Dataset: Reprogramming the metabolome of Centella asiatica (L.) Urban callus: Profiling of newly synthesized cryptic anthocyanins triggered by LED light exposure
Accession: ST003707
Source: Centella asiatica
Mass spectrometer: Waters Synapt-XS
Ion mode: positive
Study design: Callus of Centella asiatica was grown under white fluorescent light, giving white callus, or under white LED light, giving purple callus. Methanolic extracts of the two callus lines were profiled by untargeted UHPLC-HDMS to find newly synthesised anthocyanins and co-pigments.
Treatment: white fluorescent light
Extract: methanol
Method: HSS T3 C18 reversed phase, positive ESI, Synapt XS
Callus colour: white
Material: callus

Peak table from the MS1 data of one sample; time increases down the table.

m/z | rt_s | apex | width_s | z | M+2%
608.443 | 592 | 2.6e2 | 2 | - | -
295.126 | 592 | 2.5e2 | 2 | - | -
720.352 | 592 | 2.4e2 | 2 | - | -
656.320 | 592 | 5.7e2 | 3 | - | -
629.254 | 592 | 4.5e2 | 2 | - | -
193.105 | 592 | 2.5e2 | 4 | - | -
661.267 | 592 | 4.8e2 | 2 | 1 | -
661.296 | 592 | 3.3e2 | 2 | 1 | -
171.167 | 592 | 2.8e2 | 12 | - | -
187.145 | 592 | 2.4e2 | 12 | - | -
551.159 | 593 | 5.0e2 | 2 | - | -
1017.657 | 593 | 2.6e2 | 1 | - | -
548.664 | 593 | 2.9e2 | 1 | 2 | -
1017.309 | 593 | 2.7e2 | 3 | 1 | -
631.265 | 593 | 6.5e2 | 4 | - | -
626.306 | 593 | 6.7e2 | 1 | 1 | 7
618.217 | 593 | 5.3e2 | 2 | - | -
247.191 | 593 | 4.8e2 | 10 | - | -
548.170 | 594 | 5.3e2 | 10 | 2 | -
163.092 | 594 | 2.6e2 | 2 | - | -
163.054 | 594 | 2.4e2 | 4 | - | -
221.139 | 594 | 7.1e2 | 2 | - | -
177.109 | 594 | 3.2e2 | 3 | - | -
505.162 | 594 | 2.7e2 | 5 | 2 | -
345.205 | 594 | 4.3e2 | 2 | - | -
1113.549 | 594 | 7.1e2 | 2 | 1 | -
705.247 | 594 | 2.6e2 | 3 | - | -
383.188 | 595 | 6.4e2 | 2 | - | -
214.108 | 595 | 3.3e2 | 2 | - | -
1355.526 | 595 | 3.0e2 | 3 | - | -
1114.578 | 595 | 2.9e2 | 3 | - | -
273.102 | 595 | 2.3e2 | 3 | - | -
249.136 | 595 | 8.0e2 | 3 | - | -
649.279 | 595 | 6.8e2 | 2 | 1 | 13
1113.516 | 595 | 5.1e2 | 2 | - | -
217.108 | 595 | 4.3e2 | 3 | - | -
403.219 | 595 | 3.7e2 | 2 | - | -
371.185 | 595 | 3.4e2 | 3 | - | -
330.141 | 595 | 6.4e2 | 2 | - | -
667.276 | 595 | 5.8e2 | 2 | 1 | -
1355.572 | 595 | 3.7e2 | 2 | 1 | -
439.277 | 595 | 3.2e2 | 3 | - | -
442.309 | 595 | 2.5e2 | 3 | - | -
205.106 | 595 | 7.6e2 | 3 | - | -
280.123 | 596 | 3.1e2 | 10 | - | -
619.242 | 596 | 2.7e2 | 3 | - | -
195.084 | 596 | 3.2e2 | 4 | - | -
420.221 | 596 | 3.0e2 | 2 | - | -
686.312 | 596 | 2.7e2 | 3 | - | -
1356.550 | 596 | 2.2e2 | 2 | - | -
423.132 | 596 | 4.9e2 | 2 | - | -
535.160 | 596 | 4.8e2 | 6 | - | -
200.008 | 596 | 2.4e2 | 10 | - | -
441.148 | 596 | 2.3e2 | 3 | - | -
639.200 | 597 | 2.6e2 | 3 | - | -
639.188 | 597 | 3.3e2 | 2 | - | -
634.238 | 597 | 2.3e2 | 3 | - | -
618.203 | 597 | 6.1e2 | 3 | - | -
163.052 | 598 | 3.2e2 | 2 | - | -
917.419 | 598 | 2.3e2 | 2 | - | -
337.128 | 598 | 2.6e2 | 5 | - | -
441.215 | 598 | 2.3e2 | 4 | - | -
369.168 | 598 | 4.5e2 | 3 | - | -
553.175 | 598 | 2.8e2 | 2 | - | -
369.164 | 598 | 4.5e2 | 3 | 1 | -
224.151 | 598 | 3.0e2 | 9 | - | -
711.333 | 599 | 5.2e2 | 3 | 1 | 18
533.254 | 599 | 4.1e2 | 3 | 1 | -
354.317 | 599 | 3.2e2 | 1 | - | -
351.152 | 599 | 4.0e2 | 2 | - | -
435.211 | 599 | 3.7e2 | 3 | - | -
247.190 | 599 | 3.7e2 | 2 | - | -
553.185 | 599 | 3.2e2 | 1 | - | -
729.341 | 599 | 2.8e2 | 2 | - | -
439.325 | 599 | 2.3e2 | 2 | - | -
522.269 | 599 | 2.3e2 | 3 | - | -
729.364 | 599 | 2.5e2 | 3 | 1 | -
946.451 | 599 | 4.6e2 | 4 | 1 | 34
419.211 | 599 | 4.1e2 | 3 | - | -
434.237 | 599 | 3.5e2 | 2 | - | -
684.333 | 599 | 3.4e2 | 2 | - | -
354.324 | 599 | 3.2e2 | 1 | - | -
535.159 | 599 | 3.0e2 | 3 | - | -
326.105 | 599 | 2.2e2 | 3 | - | -
684.305 | 600 | 4.1e2 | 2 | 1 | -
946.429 | 600 | 3.6e2 | 4 | 1 | 36
343.153 | 600 | 3.5e2 | 2 | - | -
1083.378 | 600 | 3.1e2 | 2 | 1 | -
553.177 | 600 | 4.4e2 | 2 | - | -
419.203 | 600 | 4.2e2 | 3 | - | -
1083.404 | 600 | 2.4e2 | 2 | - | -
178.076 | 600 | 2.8e2 | 3 | - | -
565.182 | 601 | 3.0e2 | 3 | 1 | -
200.006 | 601 | 2.2e2 | 4 | - | -
186.074 | 601 | 2.7e2 | 5 | - | -
628.323 | 601 | 2.4e2 | 3 | - | -
633.271 | 601 | 3.5e2 | 3 | - | -
918.464 | 601 | 2.5e2 | 2 | - | -
633.279 | 601 | 4.1e2 | 3 | 1 | -
195.087 | 601 | 3.5e2 | 3 | - | -
